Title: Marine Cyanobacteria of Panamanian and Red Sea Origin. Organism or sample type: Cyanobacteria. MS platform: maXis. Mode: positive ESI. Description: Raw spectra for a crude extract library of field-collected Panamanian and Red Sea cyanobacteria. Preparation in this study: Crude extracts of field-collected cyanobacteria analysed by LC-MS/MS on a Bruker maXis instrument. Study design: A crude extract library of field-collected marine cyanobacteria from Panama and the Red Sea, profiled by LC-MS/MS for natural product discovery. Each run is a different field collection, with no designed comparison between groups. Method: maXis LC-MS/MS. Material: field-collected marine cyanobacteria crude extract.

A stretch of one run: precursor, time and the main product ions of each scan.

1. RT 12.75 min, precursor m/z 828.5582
strong (>30%): 828.559
medium (5-30%): 768.534 334.163 302.176 769.544 288.159 770.542 374.154 335.169 716.441 419.269 719.483 356.150 449.246 717.446 825.577 135.076 810.695

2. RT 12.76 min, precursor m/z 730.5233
strong (>30%): 730.521 279.085 673.462 233.081 674.467 297.097 728.502 239.092 261.078 618.399 561.337
medium (5-30%): 251.091 617.396 207.099 205.083 353.159 728.006 262.082

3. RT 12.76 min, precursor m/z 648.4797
strong (>30%): 390.245 648.474
medium (5-30%): 391.249 122.096 646.478 286.145 360.213 646.499 645.466 372.235 91.052 354.250 373.233 392.243 322.167 118.121 351.161 190.123

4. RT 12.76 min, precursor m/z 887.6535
strong (>30%): 887.656
medium (5-30%): 775.530 609.272 608.251 827.572 539.235 872.753 885.706 591.260 610.267 776.532 148.076 611.270 828.225 885.614 219.072 734.492 558.226

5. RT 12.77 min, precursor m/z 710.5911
strong (>30%): 710.590 188.052 708.581
medium (5-30%): 707.355 708.362 368.261 707.478 207.102 219.092 246.144 279.081 417.270 429.347 397.321 105.069 359.172 708.455 223.994

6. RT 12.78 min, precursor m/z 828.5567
strong (>30%): 828.562
medium (5-30%): 374.160 656.410 334.163 295.115 768.541 718.447 277.110 770.552 716.429 771.560 769.536 310.145 288.159 316.153 328.156 773.524 658.430

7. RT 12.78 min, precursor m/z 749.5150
strong (>30%): 749.515
medium (5-30%): 495.296 747.510 311.263 496.299 710.380 688.499 474.381 244.142 745.594 747.677 408.170 137.137 469.407 234.181 747.604 633.299 138.103

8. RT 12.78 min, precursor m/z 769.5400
strong (>30%): 769.545 767.516
medium (5-30%): 543.269 544.272 656.398 463.301 766.499 464.305 487.325 657.413 146.120 614.886 655.398 147.116 613.515 123.076 195.008
weak (<5%): 658.368

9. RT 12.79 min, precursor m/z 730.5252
strong (>30%): 730.524 279.088 673.457 297.096 728.504 477.317
medium (5-30%): 251.091 727.511 313.279 261.073 674.469 561.333 233.083 280.093 294.134 269.102 215.071 239.093

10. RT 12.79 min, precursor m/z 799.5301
strong (>30%): 799.537
medium (5-30%): 497.310 543.291 313.276 498.318
weak (<5%): 544.297 243.079 796.562 95.087 127.039 499.321 134.102 253.142 260.823 354.257 101.023 239.241 146.117

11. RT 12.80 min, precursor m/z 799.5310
strong (>30%): 799.533
medium (5-30%): 497.308 543.294 498.314 544.296 313.274
weak (<5%): 239.235 476.332 475.333 314.275 354.246 499.315 796.648 341.202 797.552 188.051 220.098 127.040

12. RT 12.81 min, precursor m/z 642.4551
strong (>30%): 388.227 535.319 181.049 624.445 178.071 389.239 390.248 370.226 625.445
medium (5-30%): 423.206 383.207 211.063 510.387 202.068 338.185 327.147 639.415 642.462

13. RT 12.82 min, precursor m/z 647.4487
strong (>30%): 647.450
medium (5-30%): 535.324 536.328
weak (<5%): 423.199 229.070 390.247 591.384 462.253 354.247 479.261 211.061 391.257 294.224 424.202 358.217 461.251 349.118 518.339

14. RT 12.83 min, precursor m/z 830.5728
strong (>30%): 830.575 828.557
medium (5-30%): 295.120 770.553 374.160 334.164 352.176 717.434 771.556 277.109 768.537 306.172 773.511
weak (<5%): 661.396 772.555 288.158 302.179 607.349

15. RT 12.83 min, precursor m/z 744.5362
strong (>30%): 744.539 742.526
medium (5-30%): 741.524 632.405 251.089 633.409 630.396 521.287 631.401 709.390 207.138 118.124 133.059 253.835 572.391 288.125 119.083 219.172

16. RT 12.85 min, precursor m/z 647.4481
strong (>30%): 647.450
medium (5-30%): 535.324 423.199 536.327
weak (<5%): 537.334 591.387 390.246 354.243 405.190 425.216 213.077 391.254 349.131 424.200 461.249 479.257 480.269 645.498

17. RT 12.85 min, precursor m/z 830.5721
strong (>30%): 830.573 828.559
medium (5-30%): 334.165 770.552 306.171 658.429 719.464 295.118 771.560 277.106 768.536 710.528 231.103 249.111 288.155 772.560 219.093
weak (<5%): 316.160

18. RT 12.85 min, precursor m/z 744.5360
strong (>30%): 744.538 742.523 251.091
medium (5-30%): 687.479 632.410 688.483 630.393 233.082 575.356 205.086 635.369 631.397 460.266 580.283 122.093 269.098 699.201 317.175

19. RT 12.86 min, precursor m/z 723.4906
strong (>30%): 723.493 499.239
medium (5-30%): 419.276 611.370 721.502 500.244 612.375 308.152 685.442 104.105 408.152 719.497 246.138 719.550 140.052 667.203 420.281 536.396

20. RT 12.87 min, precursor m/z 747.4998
strong (>30%): 747.500 251.091
medium (5-30%): 744.540 205.085 575.352 687.479 233.079 252.094 745.539 635.376 269.103 223.095 463.229
weak (<5%): 689.509 688.493 576.357 709.383 253.096

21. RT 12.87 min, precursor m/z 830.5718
strong (>30%): 830.573
medium (5-30%): 828.556 770.553 334.164 335.165 771.556 316.155 719.474 658.424 720.473 277.107 768.536 295.119 288.162 306.167 352.171 661.387 546.296

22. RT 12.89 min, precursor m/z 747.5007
strong (>30%): 747.501 251.092
medium (5-30%): 687.479 269.102 205.085 575.355 744.536 233.081 635.376 252.093 745.538 463.230 688.484
weak (<5%): 223.096 187.077 270.104 576.362 317.173

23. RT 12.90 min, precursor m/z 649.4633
strong (>30%): 649.463 647.448 390.246
medium (5-30%): 213.075 391.248 392.242 535.324 477.317 195.065 537.337 372.236 536.323 589.441 423.204 425.216
weak (<5%): 538.344 177.053 358.220

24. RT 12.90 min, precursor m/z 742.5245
strong (>30%): 742.522 251.091 575.353 205.087 687.477
medium (5-30%): 269.102 308.148 233.080 684.512 632.411 223.096 572.395 290.145 630.397 305.177 381.225 631.398 515.330

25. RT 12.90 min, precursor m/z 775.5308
strong (>30%): 775.530
medium (5-30%): 663.405 533.273 773.626 551.288 146.118 349.141 354.242 773.500 350.136 771.525 772.515 314.270 771.595 286.197 105.069 313.286 187.114

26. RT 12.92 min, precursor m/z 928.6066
strong (>30%): 928.610
medium (5-30%): 653.296 390.191 926.671 869.594 868.587 323.115 654.295 372.183 391.194 326.174 593.272 298.181 408.199 756.469 870.639 925.649 300.128

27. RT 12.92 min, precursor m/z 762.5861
strong (>30%): 762.586
medium (5-30%): 306.133 760.617 538.333 334.128 494.346 650.469 548.393 651.465 426.212 216.138 260.130 288.124 436.282 760.546 286.201 660.523 186.134

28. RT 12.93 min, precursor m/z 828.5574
strong (>30%): 828.559 719.466 825.598 826.602 477.321 771.551 277.107 306.163 295.116 769.540 259.096
medium (5-30%): 334.165 599.416 344.209 486.357 417.295 316.162 295.226

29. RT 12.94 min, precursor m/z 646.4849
strong (>30%): 390.247 391.249
medium (5-30%): 358.219 372.237 535.322 373.240 536.328 392.247 97.010 211.061
weak (<5%): 105.072 121.101

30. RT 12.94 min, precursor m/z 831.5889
strong (>30%): 831.594
medium (5-30%): 295.118 719.466 828.551 277.108 829.566 334.168 770.612 316.158 770.557 720.479
weak (<5%): 773.518 710.534 337.127 259.090 538.379 771.552 374.156

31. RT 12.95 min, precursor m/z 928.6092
strong (>30%): 928.613
medium (5-30%): 653.293 926.674 868.591 390.191 326.175 869.601 607.256 547.239 756.465 344.185 372.176 870.598 373.187 636.420 563.362 593.269 308.162

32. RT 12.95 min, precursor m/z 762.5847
strong (>30%): 762.589
medium (5-30%): 760.612 651.452 606.477 760.534 539.327 650.459 759.594 494.345 538.339 492.334 306.135 260.129 417.286 228.100 426.210 45.916 199.112

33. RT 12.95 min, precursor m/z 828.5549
strong (>30%): 828.559 825.594 719.475 334.166 826.604 295.117 478.324 720.470 477.317 307.082 770.553 769.536 661.458
medium (5-30%): 772.563 332.151 316.150 519.369 607.483

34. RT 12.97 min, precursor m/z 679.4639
strong (>30%): 679.467 455.215 456.217
medium (5-30%): 375.248 677.448 676.421 340.231 429.089 383.310 675.468 567.342 457.228 376.253 310.224 372.198 303.313 430.783 239.093

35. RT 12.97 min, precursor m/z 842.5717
strong (>30%): 842.573 565.245 503.240
medium (5-30%): 328.162 346.161 364.169 566.249 670.422 783.552 300.159 559.304 782.564 146.119 365.169 318.166 611.420 521.254 731.462

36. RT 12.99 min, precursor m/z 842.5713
strong (>30%): 842.571
medium (5-30%): 346.164 565.244 782.552 300.160 318.168 566.242 347.167 503.243 670.432 328.151 364.172 254.153 783.550
weak (<5%): 282.148 301.158 272.161 504.246

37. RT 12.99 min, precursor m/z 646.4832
strong (>30%): 390.246 391.249
medium (5-30%): 372.233 388.234 535.317 97.010 373.242 389.236 358.219 475.307 354.245 135.113 211.059
weak (<5%): 370.226 107.085 643.440 374.222 121.102

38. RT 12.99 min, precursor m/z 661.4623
strong (>30%): 661.463
medium (5-30%): 549.336 437.217 225.076 550.344 179.065 404.222 377.193 386.211 658.512 658.558
weak (<5%): 601.442 659.467 208.081 273.177 354.190 373.199 391.250

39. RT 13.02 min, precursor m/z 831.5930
strong (>30%): 831.594
medium (5-30%): 295.116 719.465 829.576 607.347 277.108 720.474 828.559
weak (<5%): 369.256 607.477 249.113 553.302 259.095 296.123 334.164 775.516 357.237 504.237

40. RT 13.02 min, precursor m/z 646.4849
strong (>30%): 390.245 391.247
medium (5-30%): 388.228 389.236 372.226 358.218 373.243 587.420 643.449 178.069 211.063 535.317 105.067 179.071 536.324 354.249 363.174 290.178

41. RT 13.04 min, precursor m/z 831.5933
strong (>30%): 831.595
medium (5-30%): 719.469 829.586 607.347 295.117 720.471
weak (<5%): 550.244 231.109 346.166 233.116 607.502 391.276 828.561 203.101 411.778 661.473 278.107 718.471

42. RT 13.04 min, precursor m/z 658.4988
strong (>30%): 225.076 549.338 658.498
medium (5-30%): 489.318 207.064 656.485 601.444 179.071 377.193 437.217 161.059 467.337 197.082 546.377 656.544 226.079 550.338 189.054

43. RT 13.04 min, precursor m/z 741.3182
strong (>30%): 188.053 741.316 739.556 575.428 134.096 684.509
medium (5-30%): 251.092 189.058 630.387 739.322 216.138 219.096 308.152 572.392 632.414 685.521 262.180 135.102

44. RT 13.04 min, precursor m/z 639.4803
strong (>30%): 388.231 225.075 389.232
medium (5-30%): 467.335 178.069 179.068 151.074 243.085 161.057 370.219 226.082 192.083 197.079 357.212 637.446 180.075 220.077 288.144

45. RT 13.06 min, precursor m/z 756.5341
strong (>30%): 756.538
medium (5-30%): 122.095 320.150 584.384 696.522 645.419 302.140 321.148 644.407 256.134 229.119 246.150 118.123 753.555 146.119 292.158 274.144 698.529

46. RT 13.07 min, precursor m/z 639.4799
strong (>30%): 225.075 388.228
medium (5-30%): 467.335 355.211 207.066 179.070 356.209 264.121 243.087 220.080 133.065 189.057 389.228 208.070 161.063 191.063 192.087 178.067

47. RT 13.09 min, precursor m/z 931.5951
strong (>30%): 931.598 653.300 607.257 929.643 928.676
medium (5-30%): 654.293 871.624 608.258 759.499 305.100 547.231 323.114 652.291 537.222 869.615 872.632 565.280 655.306

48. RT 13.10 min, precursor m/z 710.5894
strong (>30%): 710.588
medium (5-30%): 340.234 707.476 497.246 708.577 264.134 437.287 257.180 352.228 219.091 533.441 320.189 369.284 501.403 706.542 446.351 447.344 675.372

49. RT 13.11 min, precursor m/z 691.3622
strong (>30%): 689.366 691.366 188.053
medium (5-30%): 152.987 689.508 688.467 473.281 154.982 189.054 354.244 135.042 689.648 505.338 190.049 261.045 263.036 355.257 471.278

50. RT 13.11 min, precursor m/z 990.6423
strong (>30%): 591.260 869.555 870.554 592.261
medium (5-30%): 559.232 531.236 590.247 871.566 532.250 593.264 504.245 515.242 990.645 324.186 575.268 649.272 717.186 261.127

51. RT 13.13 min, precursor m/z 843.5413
strong (>30%): 565.244 503.243 843.545 566.246 504.248
medium (5-30%): 521.253 567.250 522.258 505.249 346.165 491.207 300.159
weak (<5%): 564.233

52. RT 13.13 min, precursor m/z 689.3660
strong (>30%): 689.365 188.052
medium (5-30%): 189.054 154.985 687.450 502.318 134.100 135.046 261.041 152.988 687.498 687.537 226.074 435.291 354.248 173.027 186.033 263.041

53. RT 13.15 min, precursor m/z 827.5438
strong (>30%): 827.541 825.594 549.250 388.245 719.472 345.215 550.245 720.475 503.245 521.250
medium (5-30%): 504.242 824.504 307.080 721.482 505.248 261.074 458.230 389.247

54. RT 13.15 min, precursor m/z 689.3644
strong (>30%): 188.054 689.367
medium (5-30%): 135.043 354.250 687.458 686.444 134.097 152.985 154.987 687.506 189.056 471.271 473.276 261.044 672.525 263.035 89.014 124.990

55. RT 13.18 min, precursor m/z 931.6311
strong (>30%): 931.642 565.279 566.286 928.682 653.296 929.691 323.110
medium (5-30%): 305.099 567.290 607.254 654.295 844.582 871.628 872.633 324.113 845.584 608.257 259.096

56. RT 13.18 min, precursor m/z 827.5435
strong (>30%): 827.546 549.252 521.254 503.246 719.472 504.245 825.598
medium (5-30%): 550.253 325.089 522.256 661.466 756.546 389.249 166.099 545.320 533.762 825.722 392.296

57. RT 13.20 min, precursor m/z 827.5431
strong (>30%): 549.247 503.245 827.542 550.256 719.466 521.254
medium (5-30%): 504.246 825.568 522.259 825.586 551.255 345.215 477.223 548.236 335.217 799.544 505.250 511.309

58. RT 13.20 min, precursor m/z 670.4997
strong (>30%): 670.500
medium (5-30%): 558.372 559.376 390.244 629.372 497.388 334.129 447.259 391.245 630.370 372.229 355.259 631.396 446.256 172.033 389.726 241.114 660.985

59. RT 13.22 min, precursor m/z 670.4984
strong (>30%): 670.501
medium (5-30%): 558.376 446.253 334.132 559.375 428.244 163.111 390.268 300.286 304.193 429.246 137.067 668.723 122.095 391.248
weak (<5%): 253.259 560.382 667.404

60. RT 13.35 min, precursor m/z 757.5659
strong (>30%): 757.570
medium (5-30%): 515.384 645.438 431.248 755.595 433.242 301.121 755.480 320.159 754.442 257.254 301.211 313.287 422.171 474.386 561.386 754.627 533.311

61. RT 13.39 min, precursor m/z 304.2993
strong (>30%): 304.300
medium (5-30%): 212.238

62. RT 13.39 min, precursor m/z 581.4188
strong (>30%): 581.422
medium (5-30%): 313.179 306.114 134.095 578.444 294.173 298.160 579.445 180.095
weak (<5%): 262.151 314.188 341.213

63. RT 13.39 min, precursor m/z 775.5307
strong (>30%): 775.534
medium (5-30%): 663.412 664.415 773.579 267.090 552.284 551.287 773.447 493.078 602.877 321.206 598.996 401.969 348.191
weak (<5%): 773.849 205.121 234.173 665.431

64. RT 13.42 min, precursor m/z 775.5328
strong (>30%): 775.537
medium (5-30%): 663.408 267.086 773.575 605.406 525.233 666.418 285.095 773.676 604.387 391.760 257.106 551.284 289.251
weak (<5%): 664.404 392.277 335.217 390.202

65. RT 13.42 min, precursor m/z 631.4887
strong (>30%): 631.489
medium (5-30%): 319.228 629.472 629.415 313.283 375.250 149.131 188.104 214.172 353.855 628.491 617.471

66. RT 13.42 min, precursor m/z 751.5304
strong (>30%): 751.529
medium (5-30%): 749.516 497.316 495.288 496.293 469.280 165.093 387.313
weak (<5%): 709.378 748.717 711.384 237.218 470.276 747.536 748.525

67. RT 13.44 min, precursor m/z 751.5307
strong (>30%): 751.533
medium (5-30%): 497.315 709.380 523.320 495.293 748.602 749.499 712.404 710.379 436.122 496.296 747.720 354.236 334.268 372.236 381.154 429.284 749.575

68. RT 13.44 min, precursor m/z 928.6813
strong (>30%): 565.283 566.287
medium (5-30%): 653.300 567.290 928.687 844.579 607.258 926.658 654.291 845.584 635.293 871.637 493.264 925.618 846.594 494.272 608.254 926.596

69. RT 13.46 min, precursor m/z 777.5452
strong (>30%): 777.547 775.534
medium (5-30%): 523.324 664.407 663.404 249.071 267.089 718.541 495.319 551.282 384.249 265.072 775.214 719.470 774.574 717.542 752.998 689.434

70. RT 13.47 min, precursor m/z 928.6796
strong (>30%): 565.281 566.284 653.294
medium (5-30%): 567.290 928.685 844.583 654.302 845.584 323.111 259.099 607.257 608.251 635.278 563.220 925.603 277.113 756.532 606.240

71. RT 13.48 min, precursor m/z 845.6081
strong (>30%): 845.610 565.245 843.607 503.245 843.544
medium (5-30%): 566.249 842.641 504.250 733.483 279.091 571.233 734.489 521.255 783.588 313.269 505.251 621.355 673.494

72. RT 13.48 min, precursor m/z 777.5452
strong (>30%): 777.545 775.529
medium (5-30%): 267.085 663.396 249.072 221.081 717.520 775.631 495.291 715.507 603.397 665.428 664.407 773.581 227.173 222.156 279.159 239.095

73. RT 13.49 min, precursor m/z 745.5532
strong (>30%): 745.561 633.442
medium (5-30%): 521.303 743.620 634.446 743.550 313.273 434.123 435.125 463.569 700.411 711.305 45.972 161.138 511.267 589.450 742.520 142.157

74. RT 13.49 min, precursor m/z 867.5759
strong (>30%): 867.579 864.590
medium (5-30%): 362.157 146.116 810.584 593.278 812.586 865.626 865.531 735.540 797.567 863.572 700.481 865.475 760.498 863.525 188.062 378.163
